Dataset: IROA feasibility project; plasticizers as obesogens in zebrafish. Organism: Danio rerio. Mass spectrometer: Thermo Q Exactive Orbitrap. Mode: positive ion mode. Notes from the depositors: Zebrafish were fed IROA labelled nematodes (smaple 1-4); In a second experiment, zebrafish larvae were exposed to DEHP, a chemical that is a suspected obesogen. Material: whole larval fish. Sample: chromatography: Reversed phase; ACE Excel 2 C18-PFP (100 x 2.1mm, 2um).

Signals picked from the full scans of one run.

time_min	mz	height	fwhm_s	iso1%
12.92	79.018	1.5e5	3	-
12.92	299.219	1.2e5	3	19
12.92	277.237	1.1e5	2	17
12.92	294.263	1.1e5	2	17
12.94	528.411	6.1e4	5	28
12.94	323.219	6.1e4	7	23
12.94	90.507	4.6e4	5	-
12.95	265.179	8.7e4	3	20
12.96	185.153	9.1e4	7	-
12.96	258.279	1.4e5	3	19
12.96	219.138	1.3e5	3	26
12.96	263.237	6.6e4	3	21
12.97	339.250	3.0e5	3	21
12.97	317.268	2.2e5	3	18
12.97	334.294	1.3e5	3	19
12.97	79.018	1.4e5	3	-
12.98	233.210	2.6e5	3	15
12.98	484.383	9.1e4	6	31
12.98	250.238	7.5e4	3	-
12.99	215.164	6.0e4	3	-
13.00	241.107	8.3e4	2	14
13.00	127.111	4.2e4	3	-
13.01	233.190	1.3e5	3	17
13.01	79.018	1.4e5	2	-
13.01	89.507	5.9e4	6	-
13.01	90.507	4.4e4	4	-
13.02	227.200	7.6e4	3	14
13.03	440.358	1.6e5	9	25
13.03	223.169	5.4e4	31	-
13.03	378.212	4.7e4	3	20
13.03	79.018	1.3e5	2	-
13.03	104.107	8.4e4	3	-
13.03	568.337	4.6e4	3	35
13.04	256.263	4.4e4	4	25
13.05	281.173	6.1e4	3	19
13.06	396.332	2.0e5	5	24
13.06	379.304	4.8e4	6	-
13.07	401.287	7.6e4	6	26
13.07	197.190	7.1e4	11	17
13.07	82.022	5.2e4	6	-
13.09	88.076	1.2e5	32	-
13.09	307.188	5.7e4	28	-
13.11	179.106	3.1e5	3	12
13.11	252.196	5.2e4	3	-
13.12	90.507	4.6e4	8	-
13.12	357.261	1.3e5	6	21
13.13	335.278	1.4e5	5	21
13.13	352.304	2.5e5	6	19
13.13	82.022	4.1e4	3	-
13.14	255.231	4.0e4	5	-
13.14	196.151	3.3e5	3	-
13.14	295.191	3.2e5	3	18
13.14	317.172	1.4e5	3	18
13.14	79.018	1.2e5	3	-
13.14	217.122	1.1e5	5	15
13.15	197.153	1.8e5	3	12
13.15	214.253	1.2e5	4	16
13.15	484.385	5.5e4	3	24
13.16	89.507	5.9e4	5	-
13.17	308.279	2.1e5	6	19
13.17	291.252	1.8e5	6	17
13.17	70.013	1.2e5	8	-
13.17	313.234	2.1e5	10	21
13.19	79.018	1.1e5	2	-
13.20	221.117	5.3e4	3	13
13.20	440.357	8.0e4	4	26
13.20	163.075	6.5e4	3	-
13.20	105.033	5.1e4	3	-
13.21	89.506	5.1e4	1	-
13.21	253.179	8.2e4	3	14
13.23	79.018	1.2e5	3	-
13.23	199.169	1.0e5	3	12
13.24	269.209	1.7e5	10	16
13.24	247.226	1.1e5	5	17
13.24	107.049	8.9e4	3	-
13.24	149.059	8.8e4	3	12
13.24	205.122	8.2e4	3	18
13.24	264.253	4.5e4	4	-
13.24	323.159	3.9e4	3	-
13.26	396.332	1.2e5	3	25
13.26	89.506	5.8e4	3	-
13.26	115.075	4.9e4	3	-
13.26	401.287	4.5e4	3	25
13.26	90.507	4.6e4	13	-
13.27	193.123	4.7e4	3	12
13.28	70.013	1.1e5	17	-
13.29	147.065	4.4e4	3	-
13.30	259.189	8.0e4	2	16
13.30	315.196	4.3e4	3	21
13.31	89.507	4.9e4	3	-
13.32	352.304	1.4e5	4	19
13.32	335.278	7.8e4	4	21
13.32	357.261	7.0e4	4	-
13.32	255.231	4.8e4	4	16
13.34	129.070	5.2e4	3	-
13.34	193.122	5.0e4	3	15
13.35	79.018	1.0e5	3	-
13.36	221.117	1.1e5	3	12
13.36	378.212	6.4e4	3	20
13.36	383.168	1.8e5	3	20
13.37	313.234	1.4e5	4	17
13.37	308.279	1.3e5	4	18
13.37	291.252	1.1e5	4	18
13.37	89.507	5.0e4	5	-
13.39	267.172	1.8e5	2	15
13.39	289.154	4.4e4	2	-
13.40	178.568	1.0e5	3	28
13.40	149.059	8.9e4	3	10
13.40	121.028	4.0e4	3	-
13.43	90.507	4.1e4	20	-
13.43	88.076	1.2e5	13	-
13.44	79.018	9.2e4	2	-
13.45	89.507	4.7e4	6	-
13.45	200.201	1.2e5	3	12
13.45	396.332	1.0e5	3	23
13.46	383.168	4.2e4	3	24
13.46	127.112	3.9e4	5	-
13.46	378.212	6.3e4	3	16
13.47	301.215	1.1e5	2	18
13.47	247.226	8.5e4	5	-
13.47	182.190	5.3e4	3	-
13.47	85.101	4.3e4	4	-
13.48	79.018	8.6e4	5	-
13.48	269.209	1.7e5	5	16
13.51	211.169	3.9e4	31	16
13.51	185.153	1.1e5	3	12
13.52	249.184	9.0e4	3	16
13.52	167.142	5.3e4	3	-
13.52	85.076	4.7e4	1	-
13.52	335.279	2.6e5	3	21
13.52	357.261	2.4e5	2	18
13.53	355.223	6.0e4	3	16
13.56	155.070	7.0e4	3	-
13.57	81.521	3.3e5	5	-
13.57	89.506	4.8e4	5	-
13.57	79.018	8.3e4	1	-
13.57	70.013	8.0e4	23	-
13.57	332.148	3.9e4	3	-
13.58	228.269	1.8e5	8	17
13.58	149.059	1.7e5	2	10
13.58	315.122	6.4e4	2	18
13.58	229.143	7.4e4	3	-
13.58	282.279	7.1e4	3	17
13.58	322.271	7.1e4	3	20
13.60	199.169	1.7e5	4	12
13.60	430.889	7.7e4	3	12
13.60	428.890	4.6e4	2	-
13.60	181.159	5.0e4	4	-
13.62	457.304	7.7e4	2	22
13.62	437.205	6.4e4	3	25
13.62	499.314	4.5e4	3	27
13.62	430.292	4.4e4	3	-
13.62	444.306	1.1e5	3	19
13.63	271.227	8.3e4	3	19
13.64	81.521	3.1e5	3	-
13.64	89.507	5.0e4	4	-
13.65	324.286	2.2e5	3	18
13.66	247.226	3.3e5	3	15
13.66	264.253	1.0e5	3	15
13.68	117.070	4.2e4	3	-
13.68	81.520	2.9e5	2	-
13.68	79.018	8.5e4	4	-
13.68	153.127	4.4e4	3	-
13.69	170.097	6.4e4	3	-
13.69	88.076	1.2e5	19	-
13.70	251.128	5.1e4	3	-
13.72	258.279	2.4e5	3	17
13.72	282.279	6.9e4	3	22
13.72	322.271	6.4e4	3	21
13.73	240.232	9.8e4	22	-
13.73	211.206	4.7e4	7	-
13.74	81.521	2.6e5	2	-
13.75	271.227	7.4e4	7	20
13.75	79.018	6.8e4	2	-
13.77	117.070	4.8e4	3	-
13.78	79.018	7.7e4	1	-
13.78	255.231	4.8e4	3	-
13.78	319.223	4.7e4	4	-
13.78	297.241	6.9e4	4	22
13.79	325.144	1.2e5	2	24
13.79	370.200	4.8e4	2	23
13.80	251.069	2.1e5	3	17
13.80	267.195	7.0e4	3	18
13.80	197.096	5.6e4	3	19
13.82	221.117	7.7e4	3	14
13.82	277.178	4.2e4	3	17
13.83	79.018	7.5e4	2	-
13.84	219.174	9.1e4	3	17
13.84	237.185	5.3e4	3	19
13.84	260.201	4.3e4	3	18
13.84	125.060	4.0e4	3	-
13.84	85.076	4.0e4	1	-
13.87	90.507	4.7e4	5	-
13.88	81.521	2.3e5	7	-
13.89	79.018	6.5e4	3	-
13.90	297.081	1.9e5	3	27
13.90	223.063	1.6e5	3	-
13.90	167.055	1.3e5	3	-
13.90	445.254	1.1e5	3	28
13.90	190.071	1.0e5	3	-
13.90	149.045	8.3e4	3	-
13.90	406.138	7.7e4	3	40
13.90	427.068	7.0e4	3	31
13.90	405.262	6.1e4	3	32
13.91	420.154	5.0e4	3	36
13.92	321.239	4.5e4	3	22
13.92	221.153	6.3e4	3	15
13.92	243.135	5.7e4	3	-
13.92	281.247	5.6e4	3	18
13.92	299.257	4.3e4	3	23
13.93	271.227	6.1e4	3	-
13.96	255.231	6.3e4	3	-
13.96	377.265	5.3e4	4	27
13.97	355.283	4.1e4	4	-
13.97	327.250	5.3e4	4	26
13.97	237.185	5.3e4	3	-
13.98	322.295	5.7e4	3	26
13.98	305.267	5.3e4	3	22
13.98	79.018	5.1e4	3	-
13.98	349.270	4.1e4	3	26
13.99	225.221	4.1e4	7	-
13.99	81.521	2.0e5	4	-
14.00	325.144	1.5e5	3	20
14.00	85.076	4.2e4	1	-
14.03	707.166	4.6e4	19	67
14.03	241.215	4.0e4	10	-
14.03	271.227	5.5e4	3	17
14.04	81.521	1.9e5	4	-
14.04	88.076	1.1e5	21	5
14.04	79.018	5.4e4	11	-
14.05	702.216	6.1e4	17	72
14.06	197.153	4.2e4	4	-
14.06	410.348	6.9e4	3	22
14.07	209.154	1.9e5	3	16
14.07	153.091	1.4e5	3	11
14.08	327.076	1.3e5	2	18
14.09	81.521	1.7e5	4	-
14.13	85.076	4.8e4	1	-
14.14	283.224	1.5e5	3	20
14.14	295.227	4.3e4	3	25
14.14	366.320	1.9e5	3	21
14.14	261.241	1.0e5	3	20
14.14	349.294	9.8e4	3	21
14.15	371.277	8.6e4	3	23
14.15	300.290	4.7e4	4	26
14.16	363.220	2.2e5	3	21
14.16	385.201	3.9e4	3	-
14.16	271.227	4.6e4	3	17
14.17	283.262	5.9e4	5	18
14.17	199.169	9.8e4	3	14
14.19	81.521	1.6e5	3	-
14.19	255.231	8.3e4	3	16
14.19	84.058	4.3e4	4	-
14.20	337.211	7.5e4	3	18
14.20	316.321	5.6e4	4	29
14.20	320.220	4.5e4	3	-
14.20	161.096	2.7e5	3	12
14.20	315.135	1.9e5	2	16
14.20	306.205	7.3e4	2	24
14.20	336.216	5.6e4	3	-
14.20	181.086	4.1e4	3	-
14.20	81.521	1.7e5	6	-
14.20	335.233	7.3e4	3	18
14.20	79.018	4.3e4	8	-
14.20	90.507	4.1e4	16	-
14.20	163.075	3.9e4	3	-
14.20	70.013	3.8e4	22	-
14.21	322.295	2.3e5	3	18
14.21	305.267	1.6e5	3	20
14.21	327.250	1.6e5	3	22
14.22	365.265	4.2e4	7	29
14.23	213.185	6.3e4	6	17
14.25	546.400	4.1e4	4	28
14.27	283.262	1.3e5	2	19
14.27	85.076	4.9e4	1	-
14.29	163.075	9.7e4	3	-
14.29	365.135	8.7e4	3	23
14.29	233.190	1.2e5	3	20
14.29	218.153	1.0e5	3	-
14.29	251.200	5.3e4	3	-
14.30	281.247	3.8e4	3	-
14.30	502.373	5.1e4	4	32
14.31	261.241	2.3e5	3	17
14.31	88.076	1.0e5	2	-
14.31	278.269	9.6e4	3	19
14.31	283.224	2.6e5	3	16
14.31	81.521	1.3e5	3	-
14.32	295.227	4.0e4	3	-
14.34	286.272	4.9e4	3	17
14.34	269.247	2.5e5	3	18
14.34	291.229	1.1e5	3	21
14.35	283.262	7.1e4	3	18
14.36	195.174	5.6e4	4	17
14.37	84.058	4.4e4	15	-
14.38	458.346	8.8e4	4	30
14.38	88.076	1.1e5	6	7
14.38	79.018	4.3e4	17	-
14.40	269.211	3.9e4	3	-
14.40	81.521	1.1e5	2	-
14.43	414.322	1.1e5	5	30
14.44	419.278	5.5e4	5	30
14.45	163.117	1.2e5	3	25
14.45	484.254	4.3e4	2	29
14.45	265.252	5.9e4	3	18
14.45	325.227	5.0e4	3	33
14.46	283.262	2.8e5	3	20
14.46	350.303	8.8e4	3	21
14.46	310.309	7.5e4	3	27
14.46	300.290	6.2e4	5	22
14.46	328.320	6.0e4	3	22
14.46	316.321	6.0e4	4	22
14.47	227.200	5.4e4	8	13
14.48	81.521	1.1e5	4	-
14.48	614.483	6.8e4	5	34
14.48	221.153	6.7e4	3	15
14.50	85.076	6.3e4	1	-
14.50	88.076	1.1e5	6	-
14.51	370.294	1.3e5	3	24
14.51	375.251	8.7e4	4	25
14.51	227.128	4.8e4	4	-
14.51	512.413	4.3e4	3	28
14.52	81.520	9.6e4	2	-
14.53	262.143	3.0e5	3	17
14.53	203.107	2.0e5	3	15
14.53	273.184	7.2e4	3	18
14.53	161.096	7.1e4	2	-
14.54	88.076	1.0e5	2	-
14.55	570.456	1.1e5	6	32
14.56	350.303	6.7e4	3	22
14.57	310.309	8.3e4	3	22
14.57	328.320	5.0e4	3	16
14.57	88.076	1.0e5	4	-
14.58	221.153	1.0e5	3	13
14.59	283.262	2.4e5	2	22
14.59	468.388	7.6e4	3	26
14.59	85.076	6.8e4	1	-
14.59	265.252	4.6e4	3	-
14.60	84.058	4.5e4	9	-
14.60	343.153	3.2e5	7	22
14.60	360.180	1.7e5	6	19
14.60	99.512	5.5e4	43	-
14.60	331.224	4.7e4	4	23
14.61	297.241	8.6e4	3	18
14.62	526.430	1.6e5	7	33
14.62	85.076	1.2e5	1	-
14.63	403.247	1.0e5	7	29
14.64	81.521	9.1e4	4	-
14.64	273.206	9.1e4	3	17
14.64	443.238	8.4e4	7	-
14.64	295.188	4.5e4	3	19
14.64	84.058	4.3e4	3	-
14.65	85.076	8.2e4	1	-
14.66	424.364	1.0e5	3	22
14.68	299.257	9.2e4	7	15
14.70	482.405	3.0e5	6	25
14.70	487.357	5.0e4	9	31
14.70	465.378	3.9e4	6	29
14.71	212.053	3.9e4	3	-
14.72	335.124	2.8e5	3	21
14.72	91.054	8.4e4	3	-
14.72	324.217	5.6e4	3	-
14.72	81.521	8.3e4	2	-
14.72	190.050	6.8e4	3	-
14.73	275.258	2.0e5	3	18
14.73	297.239	1.3e5	3	21
14.73	88.076	1.1e5	11	-
14.73	283.262	5.3e4	3	17
14.73	84.058	4.6e4	19	-
14.74	81.521	7.1e4	3	-
14.75	380.335	2.0e5	3	22
14.75	363.308	8.4e4	3	23
14.76	385.290	7.0e4	3	26
14.76	228.269	9.0e4	5	-
14.79	443.335	1.4e5	6	30
14.79	421.353	7.7e4	6	24
14.79	213.185	4.9e4	4	-
14.80	228.232	1.8e5	3	18
14.81	88.076	1.1e5	2	-
14.82	371.100	2.9e5	3	33
14.82	190.071	2.6e5	3	-
14.82	167.055	2.6e5	3	-
14.82	297.081	2.4e5	3	27
14.82	149.045	1.8e5	3	-
14.82	85.076	8.6e4	1	-
14.82	303.253	7.0e4	3	21
14.82	224.062	5.8e4	3	-
14.82	494.173	4.8e4	3	-
14.83	336.309	2.5e5	3	20
14.83	319.284	1.5e5	3	22
14.83	341.265	1.2e5	3	19
14.83	97.076	5.8e4	38	-
14.86	299.257	5.5e4	3	22
14.86	850.251	4.9e4	25	74
14.86	377.324	2.1e5	6	23
14.86	399.308	1.8e5	7	23
14.86	81.521	5.7e4	1	-
14.86	210.221	4.5e4	3	17
14.87	85.076	7.6e4	1	-
14.89	238.198	1.0e5	3	27
14.89	81.521	6.2e4	2	-
